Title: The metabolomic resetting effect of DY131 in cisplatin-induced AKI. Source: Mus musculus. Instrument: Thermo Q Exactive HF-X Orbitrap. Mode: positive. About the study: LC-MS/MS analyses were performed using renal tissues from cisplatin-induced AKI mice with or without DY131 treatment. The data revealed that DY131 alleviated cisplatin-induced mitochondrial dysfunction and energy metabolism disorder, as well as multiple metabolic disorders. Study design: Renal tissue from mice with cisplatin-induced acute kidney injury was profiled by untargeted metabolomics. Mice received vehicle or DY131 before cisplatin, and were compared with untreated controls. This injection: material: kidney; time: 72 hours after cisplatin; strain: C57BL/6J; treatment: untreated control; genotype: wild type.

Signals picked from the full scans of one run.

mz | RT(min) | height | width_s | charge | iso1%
544.3 | 3.55 | 2.1e7 | 5 | 1 | 31
520.3 | 3.57 | 9.3e6 | 3 | - | -
128.1 | 3.57 | 4.4e6 | 6 | - | -
480.3 | 3.57 | 1.7e6 | 6 | 1 | 26
928.6 | 3.57 | 9.0e5 | 4 | 1 | 55
911.6 | 3.57 | 5.1e5 | 5 | 1 | 39
522.4 | 3.58 | 1.7e7 | 5 | - | -
627.5 | 3.58 | 7.4e6 | 5 | 1 | 42
904.6 | 3.58 | 2.5e6 | 5 | 1 | 45
651.5 | 3.58 | 2.1e6 | 4 | 1 | 44
887.6 | 3.58 | 1.3e6 | 5 | 1 | 51
542.3 | 3.58 | 1.2e6 | 5 | 1 | 34
625.5 | 3.58 | 7.8e5 | 5 | - | -
115.1 | 3.58 | 6.1e5 | 5 | - | -
520.3 | 3.60 | 2.8e7 | 4 | 1 | 29
496.3 | 3.60 | 1.5e7 | 3 | - | -
623.5 | 3.60 | 2.1e6 | 5 | 1 | 40
552.4 | 3.61 | 2.2e6 | 4 | 1 | 32
599.5 | 3.61 | 1.9e6 | 5 | 1 | 51
527.3 | 3.61 | 1.0e6 | 6 | - | -
900.6 | 3.61 | 8.9e5 | 4 | 1 | 48
385.3 | 3.61 | 8.7e5 | 5 | - | -
464.3 | 3.61 | 8.2e5 | 5 | 1 | 20
876.6 | 3.61 | 5.6e5 | 3 | 1 | 59
466.3 | 3.61 | 4.0e5 | 6 | - | -
883.5 | 3.61 | 3.8e5 | 4 | - | -
502.3 | 3.63 | 5.3e6 | 5 | 1 | 26
836.5 | 3.63 | 1.5e6 | 6 | 1 | 49
361.3 | 3.63 | 1.5e6 | 4 | 1 | 28
550.4 | 3.63 | 1.2e6 | 4 | - | -
524.4 | 3.64 | 5.3e7 | 3 | 1 | 45
812.5 | 3.64 | 4.6e6 | 6 | 1 | 49
538.4 | 3.64 | 1.7e6 | 5 | 1 | 27
494.3 | 3.64 | 1.2e6 | 4 | - | -
808.5 | 3.66 | 8.6e5 | 7 | 1 | 57
438.3 | 3.66 | 8.4e5 | 5 | 1 | 26
548.4 | 3.66 | 5.8e5 | 5 | - | -
810.5 | 3.66 | 5.1e5 | 7 | - | -
603.5 | 3.66 | 3.7e5 | 5 | - | -
522.4 | 3.67 | 1.7e7 | 5 | 1 | 29
497.3 | 3.69 | 1.5e7 | 3 | - | -
510.4 | 3.69 | 2.9e6 | 4 | 1 | 28
784.5 | 3.69 | 1.7e6 | 7 | 1 | 48
575.5 | 3.69 | 4.0e5 | 7 | 1 | 37
1019.7 | 3.69 | 3.6e5 | 4 | 1 | 58
520.3 | 3.70 | 1.6e7 | 4 | 1 | 27
442.4 | 3.70 | 1.2e6 | 4 | 1 | 22
444.4 | 3.70 | 4.0e5 | 4 | - | -
991.7 | 3.72 | 3.5e6 | 4 | 1 | 46
518.3 | 3.72 | 1.6e6 | 5 | - | -
104.1 | 3.72 | 6.4e5 | 10 | - | -
478.3 | 3.72 | 6.2e5 | 5 | - | -
788.5 | 3.72 | 5.9e5 | 6 | 1 | 41
496.3 | 3.73 | 1.8e8 | 4 | 1 | 26
146.1 | 3.73 | 3.0e6 | 5 | - | -
508.4 | 3.73 | 1.3e6 | 4 | 1 | 36
534.3 | 3.73 | 7.3e5 | 5 | - | -
790.6 | 3.73 | 3.6e5 | 5 | - | -
494.3 | 3.75 | 2.0e6 | 4 | 1 | 20
502.3 | 3.75 | 1.4e6 | 5 | - | -
440.3 | 3.75 | 1.1e6 | 4 | 1 | 32
148.0 | 3.76 | 7.8e5 | 6 | - | -
341.3 | 3.76 | 3.9e5 | 5 | 1 | 21
482.4 | 3.78 | 1.4e7 | 4 | 1 | 25
480.3 | 3.78 | 3.7e6 | 5 | 1 | 23
416.3 | 3.78 | 1.2e6 | 4 | 1 | 26
414.3 | 3.78 | 4.9e5 | 5 | - | -
468.3 | 3.79 | 6.4e5 | 4 | - | -
454.3 | 3.82 | 4.1e6 | 5 | 1 | 20
136.1 | 3.84 | 2.6e7 | 12 | - | -
111.1 | 3.84 | 8.5e5 | 13 | - | -
526.4 | 3.89 | 4.3e5 | 4 | - | -
275.1 | 3.90 | 1.6e6 | 6 | - | -
155.1 | 3.90 | 5.8e5 | 16 | 1 | 12
129.1 | 3.92 | 4.9e5 | 6 | - | -
136.6 | 3.93 | 3.7e5 | 8 | - | -
137.0 | 3.95 | 2.4e8 | 5 | 1 | 6
404.1 | 3.95 | 3.3e6 | 5 | 1 | 18
291.1 | 3.95 | 1.5e6 | 13 | - | -
269.1 | 3.96 | 4.1e7 | 5 | 1 | 10
537.2 | 3.96 | 1.2e7 | 5 | 1 | 21
178.1 | 3.96 | 2.0e6 | 5 | - | -
307.0 | 3.96 | 1.4e6 | 13 | 1 | 15
110.0 | 3.96 | 1.0e6 | 5 | - | -
327.1 | 3.96 | 7.8e5 | 5 | - | -
380.1 | 3.96 | 4.8e5 | 6 | - | -
119.0 | 3.96 | 4.2e5 | 5 | - | -
332.1 | 3.96 | 3.7e5 | 11 | 1 | 36
512.3 | 3.98 | 4.9e5 | 3 | - | -
559.1 | 3.99 | 8.4e5 | 9 | 1 | 21
141.1 | 3.99 | 7.4e5 | 18 | - | -
240.1 | 4.02 | 1.2e6 | 5 | 1 | 18
102.1 | 4.07 | 3.9e5 | 34 | - | -
146.0 | 4.14 | 1.6e6 | 11 | - | -
152.1 | 4.19 | 4.5e6 | 5 | 1 | 4
260.2 | 4.19 | 7.5e5 | 4 | - | -
174.0 | 4.19 | 5.6e5 | 5 | - | -
158.1 | 4.22 | 9.0e5 | 18 | 1 | 9
134.0 | 4.27 | 5.3e5 | 11 | - | -
298.1 | 4.31 | 4.0e5 | 61 | - | -
316.2 | 4.33 | 2.2e6 | 4 | 1 | 19
144.1 | 4.33 | 1.0e6 | 30 | 1 | 8
546.3 | 4.36 | 7.8e5 | 6 | 1 | 28
244.1 | 4.36 | 4.7e5 | 5 | - | -
385.3 | 4.39 | 3.7e5 | 5 | 1 | 30
361.3 | 4.41 | 1.4e6 | 5 | 1 | 24
621.3 | 4.41 | 3.6e5 | 4 | 1 | 26
122.1 | 4.42 | 6.2e5 | 16 | - | -
223.1 | 4.42 | 4.2e5 | 22 | - | -
112.1 | 4.44 | 7.3e6 | 29 | - | -
127.1 | 4.45 | 5.8e6 | 14 | - | -
130.1 | 4.45 | 4.6e5 | 5 | - | -
246.2 | 4.47 | 3.7e6 | 5 | 1 | 11
526.3 | 4.47 | 8.2e5 | 4 | 1 | 24
74.1 | 4.47 | 6.2e5 | 4 | - | -
99.1 | 4.48 | 1.0e6 | 24 | - | -
139.1 | 4.48 | 3.7e5 | 6 | - | -
104.1 | 4.55 | 1.4e6 | 6 | 1 | 4
583.3 | 4.55 | 8.2e5 | 4 | - | -
341.3 | 4.55 | 5.8e5 | 4 | 1 | 23
601.3 | 4.55 | 5.1e5 | 4 | 1 | 32
244.1 | 4.61 | 4.4e5 | 4 | 1 | 11
90.1 | 4.63 | 5.1e5 | 6 | - | -
89.0 | 4.64 | 1.7e6 | 12 | - | -
100.1 | 4.67 | 4.7e5 | 32 | - | -
232.2 | 4.70 | 4.6e6 | 5 | 1 | 12
166.1 | 4.74 | 2.3e7 | 6 | 1 | 9
120.1 | 4.74 | 1.3e7 | 6 | 1 | 7
103.1 | 4.74 | 1.1e6 | 6 | - | -
74.1 | 4.74 | 3.9e5 | 6 | - | -
152.1 | 4.77 | 1.6e7 | 4 | 1 | 5
158.1 | 4.77 | 1.5e7 | 5 | 1 | 8
284.1 | 4.77 | 8.8e6 | 4 | 1 | 11
188.1 | 4.77 | 3.4e6 | 5 | 1 | 10
205.1 | 4.77 | 2.8e6 | 5 | - | -
322.1 | 4.78 | 8.3e5 | 5 | 1 | 10
306.1 | 4.78 | 8.1e5 | 5 | - | -
104.1 | 4.80 | 9.3e7 | 4 | - | -
132.1 | 4.80 | 3.8e7 | 5 | 1 | 6
86.1 | 4.80 | 6.6e6 | 5 | 1 | 4
173.1 | 4.80 | 5.6e5 | 5 | - | -
135.1 | 4.81 | 1.8e6 | 5 | - | -
104.1 | 4.84 | 3.8e8 | 7 | 1 | 6
207.2 | 4.84 | 5.5e6 | 4 | 1 | 12
104.4 | 4.87 | 1.0e6 | 6 | - | -
247.2 | 4.87 | 8.9e5 | 4 | - | -
221.2 | 4.89 | 2.0e7 | 5 | 1 | 12
118.1 | 4.90 | 1.3e8 | 5 | 1 | 5
235.2 | 4.90 | 4.2e6 | 4 | 1 | 11
144.1 | 4.90 | 2.2e6 | 5 | - | -
140.1 | 4.90 | 1.2e6 | 6 | - | -
127.1 | 4.90 | 7.7e5 | 5 | - | -
156.0 | 4.90 | 6.7e5 | 6 | - | -
257.1 | 4.90 | 6.1e5 | 5 | - | -
132.1 | 4.99 | 1.9e7 | 6 | 1 | 6
86.1 | 4.99 | 5.2e6 | 6 | - | -
116.1 | 4.99 | 5.8e5 | 4 | - | -
183.1 | 5.03 | 3.6e5 | 5 | 1 | 12
117.1 | 5.04 | 4.5e5 | 7 | - | -
218.1 | 5.06 | 7.1e6 | 4 | 1 | 9
136.1 | 5.07 | 4.0e6 | 14 | 1 | 14
282.1 | 5.07 | 4.6e5 | 5 | 1 | 13
181.0 | 5.10 | 4.9e6 | 21 | 1 | 6
165.1 | 5.10 | 1.5e6 | 21 | - | -
206.1 | 5.10 | 4.1e5 | 23 | - | -
138.1 | 5.12 | 2.1e7 | 4 | 1 | 6
222.1 | 5.12 | 1.6e6 | 22 | 1 | 9
150.1 | 5.15 | 1.5e7 | 5 | 1 | 5
133.0 | 5.15 | 3.1e6 | 5 | - | -
130.1 | 5.15 | 2.2e6 | 16 | - | -
260.1 | 5.16 | 1.0e6 | 4 | 1 | 15
202.1 | 5.20 | 3.7e5 | 10 | - | -
148.1 | 5.21 | 5.0e5 | 5 | - | -
203.1 | 5.23 | 3.8e5 | 3 | 1 | 11
120.1 | 5.24 | 4.9e7 | 12 | 1 | 5
102.1 | 5.24 | 6.8e6 | 5 | 1 | 4
162.1 | 5.24 | 3.1e6 | 8 | 1 | 7
105.1 | 5.24 | 9.4e5 | 8 | - | -
246.0 | 5.27 | 4.4e5 | 7 | - | -
126.0 | 5.29 | 2.5e8 | 4 | 1 | 2
167.0 | 5.29 | 2.4e7 | 4 | 1 | 4
251.0 | 5.29 | 1.7e7 | 4 | 1 | 3
137.1 | 5.29 | 7.7e6 | 5 | 1 | 17
143.0 | 5.29 | 4.7e6 | 4 | - | -
501.1 | 5.29 | 3.4e6 | 4 | 1 | 12
626.1 | 5.29 | 2.5e6 | 4 | 1 | 17
108.0 | 5.29 | 1.9e6 | 4 | - | -
276.1 | 5.29 | 1.9e6 | 5 | 1 | 11
376.1 | 5.29 | 1.6e6 | 4 | - | -
751.1 | 5.29 | 9.8e5 | 4 | - | -
876.1 | 5.29 | 8.3e5 | 4 | 1 | 54
518.1 | 5.29 | 4.6e5 | 4 | - | -
1018.1 | 5.29 | 4.0e5 | 4 | - | -
187.0 | 5.30 | 1.2e6 | 4 | - | -
113.0 | 5.30 | 1.1e6 | 5 | - | -
160.1 | 5.32 | 6.8e5 | 5 | - | -
106.1 | 5.33 | 4.3e5 | 3 | - | -
226.1 | 5.33 | 3.7e5 | 4 | - | -
271.2 | 5.35 | 4.2e5 | 4 | - | -
395.0 | 5.35 | 4.1e5 | 4 | 1 | 30
